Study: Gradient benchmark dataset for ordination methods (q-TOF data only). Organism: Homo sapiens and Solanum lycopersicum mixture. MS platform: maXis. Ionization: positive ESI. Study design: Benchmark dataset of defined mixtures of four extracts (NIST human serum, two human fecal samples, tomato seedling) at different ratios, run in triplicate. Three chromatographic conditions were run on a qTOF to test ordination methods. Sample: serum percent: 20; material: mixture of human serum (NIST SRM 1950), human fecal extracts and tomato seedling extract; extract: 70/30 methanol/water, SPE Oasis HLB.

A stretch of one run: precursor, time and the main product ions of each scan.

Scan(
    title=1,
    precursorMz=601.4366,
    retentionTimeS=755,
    mz=[145.100, 147.080, 159.117, 165.091, 203.143, 221.153, 222.156, 247.168, 340.238, 352.239],
    rel=[24.8, 16.1, 14.2, 73.0, 36.5, 100.0, 19.6, 15.7, 22.4, 14.5]
)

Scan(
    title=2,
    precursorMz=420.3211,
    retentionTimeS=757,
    mz=[108.045, 136.038, 137.039, 154.048, 155.052, 164.034, 220.100, 248.131, 402.300, 403.305],
    rel=[16.3, 100.0, 6.1, 11.0, 4.9, 4.5, 3.6, 4.1, 15.1, 4.3]
)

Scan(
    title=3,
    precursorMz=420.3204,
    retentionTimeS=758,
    mz=[95.085, 108.043, 110.060, 136.039, 137.042, 138.053, 154.050, 248.125, 376.320, 402.301],
    rel=[4.5, 17.2, 9.9, 100.0, 6.4, 4.0, 11.0, 3.4, 4.4, 12.6]
)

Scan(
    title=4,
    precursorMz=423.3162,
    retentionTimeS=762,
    mz=[95.084, 108.044, 110.060, 136.038, 137.042, 154.047, 376.313, 402.300, 420.311, 421.314],
    rel=[10.6, 18.9, 9.1, 100.0, 30.7, 6.2, 6.0, 6.5, 14.5, 25.9]
)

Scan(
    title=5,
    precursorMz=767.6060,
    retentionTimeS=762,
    mz=[135.115, 184.074, 190.166, 195.006, 215.178, 247.170, 275.200, 339.260, 357.281, 358.281],
    rel=[5.2, 21.6, 5.0, 4.6, 4.4, 5.5, 8.8, 6.5, 100.0, 34.3]
)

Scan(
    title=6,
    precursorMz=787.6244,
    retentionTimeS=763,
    mz=[125.017, 184.073, 185.079, 313.275, 405.297, 406.249, 406.300, 407.301, 524.502, 525.505],
    rel=[3.8, 68.1, 3.5, 3.1, 100.0, 2.4, 28.1, 4.5, 6.2, 2.9]
)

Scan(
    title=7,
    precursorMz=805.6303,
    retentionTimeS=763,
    mz=[138.053, 180.102, 184.072, 186.076, 204.086, 301.157, 405.298, 406.299, 423.312, 666.390],
    rel=[9.8, 23.5, 41.9, 8.1, 8.4, 16.8, 100.0, 17.9, 23.8, 10.2]
)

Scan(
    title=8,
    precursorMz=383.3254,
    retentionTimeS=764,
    mz=[91.055, 95.049, 105.067, 109.103, 113.059, 133.104, 209.081, 305.284, 306.283, 323.296],
    rel=[5.0, 36.8, 5.2, 5.5, 100.0, 8.0, 5.9, 39.5, 11.5, 14.7]
)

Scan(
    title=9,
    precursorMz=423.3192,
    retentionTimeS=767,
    mz=[121.095, 125.987, 137.040, 149.132, 153.025, 179.006, 181.049, 363.286, 421.214, 421.311],
    rel=[59.1, 64.8, 61.4, 92.7, 48.3, 62.5, 55.1, 100.0, 51.7, 53.4]
)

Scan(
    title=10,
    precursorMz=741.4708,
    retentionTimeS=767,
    mz=[184.073, 306.279, 307.227, 307.282, 469.283, 491.263, 492.265, 493.259, 629.442, 630.444],
    rel=[28.8, 37.5, 16.0, 12.4, 10.5, 100.0, 47.2, 15.6, 13.5, 13.7]
)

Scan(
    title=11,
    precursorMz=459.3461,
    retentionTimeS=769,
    mz=[123.040, 143.057, 144.059, 144.080, 165.089, 223.086, 224.095, 225.100, 237.102, 431.345],
    rel=[5.1, 5.1, 5.8, 17.2, 6.2, 6.4, 100.0, 27.3, 23.8, 6.4]
)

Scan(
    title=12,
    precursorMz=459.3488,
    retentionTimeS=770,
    mz=[144.080, 195.088, 222.082, 223.089, 224.095, 225.097, 236.105, 237.102, 361.229, 431.325],
    rel=[11.2, 3.5, 3.8, 7.0, 100.0, 12.4, 3.5, 17.4, 3.7, 3.6]
)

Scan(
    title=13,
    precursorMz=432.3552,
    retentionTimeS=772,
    mz=[95.087, 120.079, 121.084, 123.080, 131.048, 149.060, 151.075, 155.086, 166.083, 167.085],
    rel=[6.8, 100.0, 15.3, 4.2, 4.2, 4.7, 6.2, 3.8, 26.5, 5.5]
)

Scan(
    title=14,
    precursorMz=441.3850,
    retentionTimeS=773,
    mz=[121.104, 123.117, 147.116, 159.114, 177.162, 189.162, 215.179, 233.187, 235.169, 287.237],
    rel=[34.8, 46.6, 38.8, 29.2, 45.7, 28.3, 31.2, 31.2, 100.0, 62.5]
)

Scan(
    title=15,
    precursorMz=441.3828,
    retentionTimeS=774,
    mz=[119.085, 133.101, 135.115, 149.094, 189.163, 191.177, 233.190, 235.167, 287.238, 423.361],
    rel=[31.4, 36.7, 64.4, 72.2, 48.0, 37.0, 46.8, 52.0, 100.0, 37.8]
)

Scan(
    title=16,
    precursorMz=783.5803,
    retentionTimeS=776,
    mz=[126.021, 184.074, 215.180, 302.143, 321.250, 328.159, 339.270, 356.192, 464.284, 465.290],
    rel=[9.1, 100.0, 5.9, 5.8, 4.9, 4.7, 11.1, 5.8, 64.6, 17.9]
)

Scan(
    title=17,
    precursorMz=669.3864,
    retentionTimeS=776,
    mz=[286.027, 306.279, 307.282, 308.289, 318.052, 320.053, 346.081, 364.095, 496.464, 497.472],
    rel=[39.2, 100.0, 26.8, 9.2, 18.0, 8.3, 14.3, 12.1, 10.0, 8.0]
)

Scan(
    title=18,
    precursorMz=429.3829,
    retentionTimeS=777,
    mz=[105.071, 109.100, 135.115, 137.095, 151.073, 163.070, 165.090, 166.096, 191.110, 205.124],
    rel=[2.7, 3.7, 4.6, 8.4, 9.0, 5.3, 100.0, 14.9, 9.1, 11.5]
)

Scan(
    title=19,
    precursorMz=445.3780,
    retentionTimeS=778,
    mz=[149.094, 164.082, 165.090, 166.094, 177.091, 191.105, 203.106, 205.122, 428.365, 429.371],
    rel=[6.8, 23.8, 100.0, 11.8, 11.9, 11.8, 9.4, 20.3, 37.1, 11.2]
)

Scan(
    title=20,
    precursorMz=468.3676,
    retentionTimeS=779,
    mz=[165.086, 186.064, 187.066, 305.287],
    rel=[32.0, 100.0, 35.5, 60.5]
)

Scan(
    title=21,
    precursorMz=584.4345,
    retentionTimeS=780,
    mz=[145.097, 157.101, 159.116, 165.089, 173.132, 209.135, 221.152, 223.150, 299.139, 300.143],
    rel=[13.9, 9.2, 8.6, 8.7, 9.5, 9.0, 17.3, 9.5, 100.0, 14.2]
)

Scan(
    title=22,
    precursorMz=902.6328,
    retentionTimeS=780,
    mz=[321.257, 339.270, 340.269, 357.280, 492.311, 493.315, 494.318, 510.321, 848.575, 884.607],
    rel=[3.7, 12.6, 3.4, 12.5, 100.0, 31.0, 7.0, 4.7, 3.6, 3.2]
)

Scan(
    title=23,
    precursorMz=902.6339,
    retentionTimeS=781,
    mz=[321.256, 339.267, 340.271, 357.279, 492.310, 493.313, 494.318, 510.319, 848.578, 884.600],
    rel=[4.7, 13.4, 3.2, 8.0, 100.0, 29.6, 5.1, 3.9, 3.5, 2.8]
)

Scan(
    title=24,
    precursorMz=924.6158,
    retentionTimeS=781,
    mz=[340.919, 468.355, 477.405, 492.317, 532.300, 550.301, 677.967, 922.001, 922.629, 922.995],
    rel=[10.6, 43.1, 10.7, 11.9, 100.0, 10.7, 11.9, 55.1, 10.2, 11.1]
)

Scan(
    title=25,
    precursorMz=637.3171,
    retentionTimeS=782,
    mz=[459.219, 473.229, 549.287, 559.268, 560.273, 561.269, 587.264, 588.268, 619.287, 620.287],
    rel=[5.6, 7.3, 9.1, 100.0, 30.2, 10.3, 16.8, 6.7, 33.0, 19.6]
)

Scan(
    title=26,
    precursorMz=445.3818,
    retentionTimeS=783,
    mz=[137.096, 164.083, 165.090, 166.094, 177.089, 191.107, 205.121, 231.141, 428.362, 429.370],
    rel=[6.5, 21.0, 100.0, 9.4, 12.4, 6.0, 21.6, 6.5, 17.7, 6.5]
)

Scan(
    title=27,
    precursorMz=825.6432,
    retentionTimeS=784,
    mz=[289.216, 357.278, 358.280, 397.259, 397.310, 398.312, 399.317, 423.304, 424.315, 437.189],
    rel=[5.2, 17.4, 5.7, 5.0, 100.0, 37.7, 6.5, 6.5, 4.0, 3.8]
)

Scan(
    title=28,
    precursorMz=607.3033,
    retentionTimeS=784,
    mz=[459.223, 460.217, 461.221, 462.234, 487.252, 488.233, 547.272, 548.276, 549.271, 576.257],
    rel=[14.1, 14.6, 15.6, 10.3, 13.5, 10.9, 100.0, 35.4, 12.2, 10.4]
)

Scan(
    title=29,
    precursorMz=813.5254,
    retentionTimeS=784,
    mz=[125.000, 184.073, 185.077, 409.328, 410.333, 423.306, 519.290, 521.312, 535.291, 810.598],
    rel=[1.9, 100.0, 7.3, 5.3, 2.6, 3.6, 3.1, 2.0, 3.4, 3.3]
)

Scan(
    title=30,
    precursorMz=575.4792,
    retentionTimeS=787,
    mz=[121.100, 133.099, 147.116, 149.129, 165.128, 175.149, 263.236, 277.216, 278.219, 295.226],
    rel=[22.1, 24.7, 32.3, 28.2, 43.0, 24.4, 27.2, 100.0, 21.8, 65.2]
)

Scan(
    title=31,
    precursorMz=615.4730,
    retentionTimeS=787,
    mz=[105.065, 125.059, 159.115, 187.145, 317.220, 335.219, 336.223, 597.439, 598.446, 613.450],
    rel=[6.3, 10.2, 5.8, 6.8, 8.0, 100.0, 25.6, 5.7, 7.7, 14.1]
)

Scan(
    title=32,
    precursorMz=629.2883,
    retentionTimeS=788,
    mz=[129.069, 207.070, 207.099, 257.168, 282.273, 313.314, 331.214, 517.375, 627.370, 627.448],
    rel=[26.6, 26.0, 34.2, 54.5, 38.6, 26.6, 35.1, 41.7, 38.6, 100.0]
)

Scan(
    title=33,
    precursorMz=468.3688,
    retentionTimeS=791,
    mz=[160.073, 186.064, 187.070, 191.002, 196.980, 204.076, 285.183, 286.175, 305.284, 306.277],
    rel=[25.7, 100.0, 19.8, 9.5, 7.9, 13.7, 12.0, 7.4, 44.3, 13.0]
)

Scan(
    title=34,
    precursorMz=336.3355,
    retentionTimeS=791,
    mz=[98.056, 107.086, 126.090, 140.105, 154.123, 159.985, 168.137, 182.156, 196.165, 280.265],
    rel=[100.0, 24.7, 18.8, 44.8, 53.4, 15.7, 17.0, 22.3, 36.5, 29.0]
)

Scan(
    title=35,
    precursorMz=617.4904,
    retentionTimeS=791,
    mz=[335.215, 336.218, 337.234, 339.253, 393.972, 415.970, 477.995, 540.006, 558.019, 615.457],
    rel=[34.5, 21.4, 40.5, 15.5, 21.1, 22.2, 27.1, 100.0, 34.9, 67.1]
)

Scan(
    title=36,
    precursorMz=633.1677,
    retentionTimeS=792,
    mz=[121.099, 135.118, 207.142, 225.054, 286.009, 299.067, 356.071, 357.069, 404.338, 519.409],
    rel=[38.7, 51.9, 48.6, 100.0, 52.3, 77.8, 54.7, 73.2, 41.5, 84.4]
)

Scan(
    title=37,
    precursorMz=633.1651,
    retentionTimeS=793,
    mz=[223.066, 224.062, 225.058, 287.006, 299.063, 301.058, 355.069, 356.073, 357.068, 361.026],
    rel=[54.7, 39.9, 63.8, 34.1, 40.5, 39.0, 50.0, 45.4, 100.0, 36.0]
)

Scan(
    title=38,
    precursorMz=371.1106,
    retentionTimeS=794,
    mz=[167.054, 267.001, 268.978, 281.050, 283.029, 285.009, 286.010, 287.009, 299.060, 303.022],
    rel=[11.8, 39.5, 27.1, 10.7, 13.0, 100.0, 25.1, 11.5, 50.5, 18.9]
)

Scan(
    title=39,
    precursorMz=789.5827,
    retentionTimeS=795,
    mz=[184.072, 185.078, 337.277, 357.278, 358.280, 397.271, 398.276, 415.283, 416.286, 787.523],
    rel=[100.0, 6.7, 4.2, 13.4, 5.7, 27.9, 5.2, 42.2, 6.8, 3.8]
)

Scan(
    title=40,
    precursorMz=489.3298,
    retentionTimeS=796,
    mz=[97.103, 121.103, 135.113, 189.149, 257.156, 353.174, 369.276, 429.297, 430.302],
    rel=[11.8, 16.3, 37.5, 16.5, 14.5, 18.5, 16.7, 100.0, 24.5]
)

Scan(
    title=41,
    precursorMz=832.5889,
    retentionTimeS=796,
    mz=[262.253, 280.266, 313.273, 314.276, 360.229, 422.325, 654.483, 655.490, 672.489, 673.490],
    rel=[17.1, 14.0, 100.0, 14.7, 14.1, 23.0, 8.7, 8.5, 20.5, 9.8]
)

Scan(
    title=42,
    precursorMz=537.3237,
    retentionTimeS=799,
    mz=[95.084, 256.264, 282.283],
    rel=[43.9, 100.0, 72.0]
)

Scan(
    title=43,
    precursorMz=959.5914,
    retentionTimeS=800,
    mz=[193.029, 261.214, 335.250, 519.285, 664.441, 681.353, 682.349],
    rel=[12.9, 17.6, 16.1, 15.4, 14.3, 100.0, 62.4]
)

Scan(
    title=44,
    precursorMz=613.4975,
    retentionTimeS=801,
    mz=[133.100, 145.099, 147.116, 149.133, 159.113, 259.205, 261.222, 335.258, 337.270, 595.469],
    rel=[51.3, 38.1, 47.4, 42.3, 41.1, 57.6, 71.6, 100.0, 47.5, 61.1]
)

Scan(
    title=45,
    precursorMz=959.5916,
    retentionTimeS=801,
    mz=[261.222, 335.258, 347.092, 519.295, 681.344, 682.349, 683.356, 797.526, 798.517],
    rel=[5.9, 5.8, 6.2, 6.0, 100.0, 41.5, 13.4, 11.3, 7.8]
)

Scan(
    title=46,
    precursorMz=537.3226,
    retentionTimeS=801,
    mz=[181.079, 256.263, 282.274, 283.265, 284.293, 297.156, 311.300, 535.267],
    rel=[22.0, 100.0, 32.1, 26.7, 22.6, 17.1, 35.4, 28.4]
)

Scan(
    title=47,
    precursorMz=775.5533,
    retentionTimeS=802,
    mz=[109.101, 135.116, 161.132, 243.212, 259.207, 261.224, 335.258, 336.260, 613.484, 614.483],
    rel=[9.5, 10.5, 9.2, 8.6, 10.3, 31.0, 100.0, 27.9, 15.2, 11.4]
)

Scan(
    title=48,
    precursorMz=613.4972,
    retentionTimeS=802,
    mz=[133.101, 135.115, 147.116, 159.117, 173.131, 259.206, 261.223, 335.258, 337.275, 595.472],
    rel=[45.3, 47.3, 45.7, 37.1, 39.2, 49.4, 73.4, 100.0, 43.3, 50.8]
)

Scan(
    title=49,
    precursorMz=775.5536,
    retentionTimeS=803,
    mz=[109.101, 133.100, 135.115, 147.116, 163.148, 259.204, 261.221, 335.258, 336.263, 613.482],
    rel=[11.3, 9.9, 9.1, 11.6, 9.1, 10.2, 27.1, 100.0, 19.4, 14.2]
)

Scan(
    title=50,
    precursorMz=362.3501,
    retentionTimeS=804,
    mz=[93.068, 95.083, 98.062, 112.076, 122.097, 123.113, 135.116, 154.120, 196.174, 306.282],
    rel=[52.0, 61.0, 55.8, 41.4, 58.3, 70.7, 100.0, 61.0, 48.3, 45.5]
)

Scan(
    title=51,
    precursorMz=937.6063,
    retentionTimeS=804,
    mz=[149.132, 259.204, 261.218, 333.240, 335.259, 336.264, 337.275, 405.269, 595.467, 613.482],
    rel=[6.7, 7.9, 17.1, 6.9, 100.0, 27.0, 13.2, 6.3, 11.6, 13.2]
)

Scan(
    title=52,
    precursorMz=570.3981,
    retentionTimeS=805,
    mz=[182.049, 194.048, 196.064, 250.113, 251.116, 284.294, 311.291, 502.322, 503.330, 514.326],
    rel=[100.0, 17.1, 30.6, 38.4, 9.6, 17.8, 13.7, 17.5, 9.9, 33.7]
)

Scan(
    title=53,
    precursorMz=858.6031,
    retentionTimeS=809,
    mz=[262.250, 263.257, 280.259, 339.290, 340.291, 360.231, 422.332, 423.326, 698.507, 699.525],
    rel=[24.1, 8.5, 18.9, 100.0, 14.0, 12.8, 30.8, 17.2, 27.5, 17.7]
)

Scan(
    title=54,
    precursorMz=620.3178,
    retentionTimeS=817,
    mz=[393.972, 415.974, 455.989, 475.994, 477.989, 540.006, 558.018, 561.286, 562.289, 593.279],
    rel=[20.5, 12.3, 17.3, 19.0, 35.7, 100.0, 32.7, 99.8, 38.8, 14.1]
)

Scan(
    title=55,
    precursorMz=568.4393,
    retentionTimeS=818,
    mz=[133.099, 145.101, 157.099, 159.117, 171.115, 175.145, 183.116, 197.132, 198.138, 209.132],
    rel=[61.9, 100.0, 57.4, 71.0, 67.5, 53.9, 68.9, 54.5, 55.0, 72.7]
)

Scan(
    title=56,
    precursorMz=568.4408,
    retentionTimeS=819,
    mz=[119.084, 133.099, 145.100, 157.101, 159.116, 173.132, 183.116, 185.132, 197.132, 209.133],
    rel=[66.8, 58.2, 100.0, 76.3, 74.6, 56.8, 53.6, 62.5, 69.8, 60.6]
)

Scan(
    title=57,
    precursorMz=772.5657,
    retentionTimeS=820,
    mz=[128.067, 142.085, 184.073, 313.277, 314.281, 362.305, 363.307, 380.315, 460.284, 712.594],
    rel=[3.3, 8.6, 22.3, 23.0, 3.7, 100.0, 23.1, 2.9, 4.8, 3.7]
)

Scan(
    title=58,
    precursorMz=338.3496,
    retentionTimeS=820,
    mz=[95.085, 97.099, 107.084, 109.099, 111.080, 114.090, 121.100, 135.116, 139.112, 149.131],
    rel=[54.0, 69.2, 95.1, 79.2, 55.9, 70.8, 100.0, 72.4, 51.6, 65.7]
)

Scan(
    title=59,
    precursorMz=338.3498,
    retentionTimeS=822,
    mz=[95.084, 97.100, 100.074, 107.084, 109.100, 111.080, 114.091, 121.100, 135.116, 149.133],
    rel=[69.6, 81.9, 63.3, 84.0, 52.1, 67.7, 59.5, 72.9, 100.0, 57.7]
)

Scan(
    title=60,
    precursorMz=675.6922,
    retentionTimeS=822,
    mz=[109.101, 149.133, 170.151, 184.073, 240.230, 303.305, 321.314, 322.319, 338.340, 339.343],
    rel=[5.9, 9.2, 6.7, 16.9, 5.9, 17.0, 30.1, 7.2, 100.0, 31.2]
)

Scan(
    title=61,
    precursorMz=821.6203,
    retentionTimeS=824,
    mz=[184.071, 283.019, 334.270, 413.265, 560.489, 561.519],
    rel=[100.0, 97.0, 38.2, 55.4, 52.0, 44.1]
)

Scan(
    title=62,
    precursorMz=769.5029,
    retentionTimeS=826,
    mz=[184.071, 307.227, 308.227, 335.257, 362.310, 491.263, 492.265, 493.265, 519.292, 520.300],
    rel=[7.0, 8.6, 3.3, 5.4, 3.7, 100.0, 22.0, 4.6, 49.8, 12.3]
)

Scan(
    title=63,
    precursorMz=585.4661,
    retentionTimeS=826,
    mz=[121.100, 133.099, 135.115, 147.117, 159.116, 173.133, 215.180, 307.227, 335.259, 567.441],
    rel=[73.2, 89.7, 80.2, 86.0, 73.7, 100.0, 70.3, 91.1, 73.5, 93.5]
)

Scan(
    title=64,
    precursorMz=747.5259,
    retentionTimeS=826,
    mz=[121.101, 133.100, 135.117, 215.178, 307.227, 308.229, 335.257, 336.264, 585.456, 586.458],
    rel=[20.5, 14.3, 27.6, 16.0, 100.0, 20.5, 61.3, 15.7, 24.0, 15.5]
)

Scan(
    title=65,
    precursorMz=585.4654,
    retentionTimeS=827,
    mz=[121.101, 133.100, 135.116, 147.117, 149.132, 159.117, 173.132, 307.227, 335.258, 567.441],
    rel=[87.3, 78.5, 78.1, 91.8, 72.5, 73.9, 79.1, 100.0, 90.2, 82.3]
)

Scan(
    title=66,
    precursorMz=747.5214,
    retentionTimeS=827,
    mz=[121.099, 133.101, 135.115, 215.179, 233.190, 261.221, 307.226, 308.228, 335.258, 585.450],
    rel=[16.6, 16.4, 21.7, 19.8, 16.3, 20.5, 100.0, 15.8, 66.3, 24.4]
)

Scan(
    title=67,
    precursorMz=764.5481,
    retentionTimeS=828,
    mz=[121.100, 184.073, 185.076, 215.178, 261.221, 307.226, 335.257, 336.265, 491.263, 567.433],
    rel=[6.5, 100.0, 14.7, 7.0, 9.7, 42.4, 39.1, 9.7, 9.3, 5.6]
)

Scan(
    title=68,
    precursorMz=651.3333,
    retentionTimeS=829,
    mz=[473.236, 549.292, 559.269, 560.275, 561.273, 577.287, 587.266, 619.288, 620.294, 621.301],
    rel=[15.6, 7.3, 100.0, 47.9, 7.4, 7.1, 17.4, 50.3, 28.9, 10.7]
)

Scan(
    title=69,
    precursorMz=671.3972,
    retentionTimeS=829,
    mz=[286.026, 287.027, 288.024, 308.294, 309.301, 318.052, 346.083, 348.081, 364.095, 669.468],
    rel=[20.1, 3.7, 3.9, 100.0, 14.2, 12.3, 8.2, 3.2, 10.3, 4.4]
)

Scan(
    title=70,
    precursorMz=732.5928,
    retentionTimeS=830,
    mz=[158.080, 184.073, 201.164, 215.179, 229.158, 321.260, 339.267, 340.272, 414.300, 415.301],
    rel=[10.7, 15.3, 9.1, 13.4, 9.8, 12.2, 33.4, 10.5, 100.0, 36.0]
)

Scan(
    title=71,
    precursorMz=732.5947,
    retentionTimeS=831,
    mz=[158.081, 184.072, 211.148, 215.179, 229.158, 321.261, 339.267, 340.273, 414.300, 415.305],
    rel=[15.6, 32.0, 15.6, 15.3, 13.3, 17.8, 43.8, 13.8, 100.0, 33.9]
)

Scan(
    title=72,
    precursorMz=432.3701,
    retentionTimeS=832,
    mz=[151.075, 152.081, 164.083, 165.089, 176.081, 177.089, 189.090, 191.107, 192.111, 205.121],
    rel=[36.3, 12.0, 29.4, 5.7, 4.8, 6.7, 16.3, 100.0, 10.6, 5.3]
)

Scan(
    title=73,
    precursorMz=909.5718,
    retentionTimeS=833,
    mz=[184.071, 283.017, 305.981, 653.315, 654.313, 659.355, 660.368, 748.512, 769.488, 770.479],
    rel=[28.8, 26.8, 30.4, 100.0, 33.7, 48.3, 45.3, 28.6, 58.6, 51.3]
)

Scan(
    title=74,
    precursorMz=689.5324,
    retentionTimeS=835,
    mz=[93.069, 216.116, 250.160, 435.273, 575.513, 576.480, 577.516, 687.476],
    rel=[85.2, 63.1, 65.6, 67.2, 79.5, 67.2, 76.2, 100.0]
)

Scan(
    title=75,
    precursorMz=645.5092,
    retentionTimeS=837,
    mz=[95.087, 171.017, 225.102, 321.270, 335.182, 391.202, 519.409, 583.441, 628.495, 629.506],
    rel=[55.7, 30.5, 31.2, 39.8, 100.0, 52.8, 43.5, 33.4, 31.6, 30.8]
)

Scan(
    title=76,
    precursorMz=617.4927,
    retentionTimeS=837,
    mz=[335.220, 336.224, 339.255, 351.961, 393.968, 415.966, 475.990, 477.986, 540.007, 558.021],
    rel=[59.5, 18.4, 34.3, 13.0, 19.3, 15.7, 20.1, 33.4, 100.0, 35.7]
)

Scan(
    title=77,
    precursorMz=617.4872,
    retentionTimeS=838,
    mz=[335.217, 336.222, 339.247, 340.250, 393.971, 413.979, 415.972, 477.983, 540.008, 558.015],
    rel=[78.6, 21.8, 38.1, 17.5, 12.2, 17.8, 19.3, 30.3, 100.0, 18.5]
)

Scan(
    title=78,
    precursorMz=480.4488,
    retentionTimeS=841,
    mz=[97.091, 125.098, 153.053, 196.206, 208.206, 209.208, 226.212, 283.263],
    rel=[5.5, 5.3, 6.5, 13.4, 100.0, 11.8, 14.4, 7.7]
)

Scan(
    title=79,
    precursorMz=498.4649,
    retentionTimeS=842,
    mz=[81.069, 196.206, 197.210, 208.205, 209.210, 226.217, 227.221, 236.234, 432.423, 450.431],
    rel=[1.8, 19.8, 4.8, 100.0, 13.9, 13.0, 3.4, 1.3, 1.4, 1.3]
)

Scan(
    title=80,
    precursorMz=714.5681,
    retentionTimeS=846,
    mz=[250.252, 262.252, 263.254, 272.257, 280.262, 516.475, 517.479, 518.488, 534.487, 535.489],
    rel=[8.7, 100.0, 20.3, 5.6, 12.1, 13.5, 5.2, 5.0, 7.9, 3.5]
)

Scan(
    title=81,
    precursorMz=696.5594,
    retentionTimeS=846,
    mz=[245.225, 250.247, 262.252, 263.255, 264.263, 280.257, 516.477, 534.490, 552.529, 622.015],
    rel=[8.2, 8.5, 100.0, 22.7, 6.0, 8.5, 11.6, 5.4, 5.6, 6.8]
)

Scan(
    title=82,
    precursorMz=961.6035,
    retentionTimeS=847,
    mz=[245.113, 363.246, 681.337, 682.353, 683.356, 684.358, 734.513, 736.532, 737.530, 799.531],
    rel=[14.9, 15.3, 100.0, 35.3, 73.6, 29.2, 33.6, 45.1, 25.1, 27.0]
)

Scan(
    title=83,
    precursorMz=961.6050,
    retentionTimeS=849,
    mz=[261.222, 337.275, 520.296, 681.340, 682.342, 683.357, 684.360, 736.527, 737.513, 799.534],
    rel=[13.8, 19.2, 11.4, 100.0, 22.2, 88.3, 26.0, 22.8, 16.6, 25.9]
)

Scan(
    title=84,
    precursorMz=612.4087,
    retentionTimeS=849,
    mz=[182.046, 183.050, 194.049, 196.063, 250.110, 335.255, 544.327, 545.335, 556.328, 557.333],
    rel=[100.0, 13.8, 13.4, 22.3, 29.4, 5.6, 36.5, 7.6, 28.8, 15.6]
)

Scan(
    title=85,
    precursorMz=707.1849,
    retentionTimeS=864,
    mz=[134.980, 145.104, 184.074, 187.147, 263.236, 299.060, 361.029, 595.464, 597.485, 705.437],
    rel=[82.5, 33.5, 100.0, 39.8, 40.3, 31.5, 61.5, 67.5, 91.2, 43.8]
)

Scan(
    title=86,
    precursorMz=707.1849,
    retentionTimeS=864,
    mz=[184.075, 223.063, 285.008, 299.060, 301.064, 355.070, 356.072, 357.071, 361.028, 597.486],
    rel=[59.8, 56.0, 54.1, 53.9, 52.1, 74.4, 70.1, 100.0, 67.3, 63.5]
)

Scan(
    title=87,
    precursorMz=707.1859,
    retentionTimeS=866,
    mz=[223.064, 285.010, 299.061, 300.061, 301.059, 355.070, 356.070, 357.068, 360.029, 361.026],
    rel=[72.9, 48.4, 85.9, 50.5, 64.3, 67.0, 69.9, 100.0, 52.3, 58.7]
)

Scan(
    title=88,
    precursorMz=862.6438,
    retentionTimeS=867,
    mz=[252.267, 264.269, 265.271, 282.279, 283.283, 502.496, 503.503, 520.508, 521.513, 844.612],
    rel=[9.1, 100.0, 19.0, 14.3, 5.6, 8.6, 3.2, 32.9, 15.2, 2.9]
)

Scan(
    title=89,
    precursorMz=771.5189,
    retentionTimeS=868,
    mz=[184.072, 277.213, 313.272, 364.321, 493.281, 494.282, 519.295, 520.290, 768.569, 769.500],
    rel=[100.0, 14.9, 31.3, 46.9, 95.0, 36.0, 52.1, 20.8, 13.6, 20.4]
)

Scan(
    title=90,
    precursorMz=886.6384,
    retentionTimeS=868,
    mz=[323.270, 339.272, 341.287, 357.279, 494.245, 494.325, 495.330, 496.334, 850.604, 884.605],
    rel=[7.1, 4.6, 12.8, 18.4, 3.4, 100.0, 39.2, 6.7, 5.9, 55.3]
)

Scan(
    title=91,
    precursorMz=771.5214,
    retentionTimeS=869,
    mz=[184.074, 309.239, 313.273, 335.258, 471.298, 493.278, 494.281, 495.295, 519.293, 520.298],
    rel=[29.0, 7.7, 10.7, 8.9, 10.3, 100.0, 19.2, 6.1, 58.8, 18.9]
)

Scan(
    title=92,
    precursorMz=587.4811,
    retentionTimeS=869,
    mz=[121.097, 147.117, 163.146, 259.209, 261.223, 309.240, 335.256, 495.418, 558.015, 569.456],
    rel=[50.1, 35.0, 40.2, 34.5, 53.5, 75.5, 100.0, 38.0, 82.5, 52.1]
)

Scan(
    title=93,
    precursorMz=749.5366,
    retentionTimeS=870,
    mz=[145.100, 147.115, 184.072, 217.197, 261.225, 309.244, 335.259, 336.263, 355.264, 587.465],
    rel=[19.8, 21.6, 21.8, 24.4, 35.6, 100.0, 52.6, 20.9, 27.7, 28.0]
)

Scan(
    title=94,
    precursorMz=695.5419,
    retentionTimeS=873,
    mz=[121.064, 133.103, 135.116, 190.903, 262.257, 335.253, 401.266, 552.530, 571.475, 693.505],
    rel=[45.7, 40.0, 46.2, 56.7, 100.0, 70.5, 61.0, 43.3, 55.3, 76.7]
)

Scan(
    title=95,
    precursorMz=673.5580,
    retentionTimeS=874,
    mz=[145.099, 147.116, 215.180, 245.153, 309.257, 310.263, 337.253, 338.255, 355.262, 356.266],
    rel=[7.9, 7.1, 7.1, 21.3, 54.6, 14.4, 38.8, 9.1, 100.0, 30.7]
)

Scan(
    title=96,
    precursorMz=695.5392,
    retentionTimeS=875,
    mz=[120.091, 191.145, 219.213, 323.254, 337.232, 337.264, 395.258, 553.546, 571.473, 693.514],
    rel=[48.7, 39.3, 36.0, 77.5, 46.2, 41.1, 100.0, 60.4, 87.7, 43.3]
)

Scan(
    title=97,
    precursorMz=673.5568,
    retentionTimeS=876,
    mz=[145.099, 227.143, 245.153, 309.257, 310.263, 337.252, 338.255, 355.263, 356.267, 357.275],
    rel=[11.1, 10.7, 17.7, 50.4, 15.9, 36.5, 10.3, 100.0, 26.9, 9.1]
)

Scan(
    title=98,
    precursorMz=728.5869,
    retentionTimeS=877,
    mz=[134.981, 184.071, 259.244, 264.268, 272.257, 276.268, 277.271, 368.313, 597.486, 619.473],
    rel=[9.9, 12.2, 26.9, 12.8, 23.2, 100.0, 18.5, 12.9, 9.8, 10.5]
)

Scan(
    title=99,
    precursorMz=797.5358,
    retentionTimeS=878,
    mz=[109.100, 184.073, 335.265, 364.320, 433.231, 519.293, 520.295, 538.523, 794.581, 795.555],
    rel=[8.7, 33.9, 7.7, 14.7, 11.6, 100.0, 36.4, 10.7, 12.5, 16.3]
)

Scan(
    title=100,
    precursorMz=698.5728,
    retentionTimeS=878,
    mz=[245.224, 250.250, 256.265, 262.252, 263.255, 280.261, 281.269, 500.486, 518.492, 680.539],
    rel=[2.6, 7.4, 4.0, 100.0, 15.3, 16.2, 2.7, 3.5, 10.6, 4.4]
)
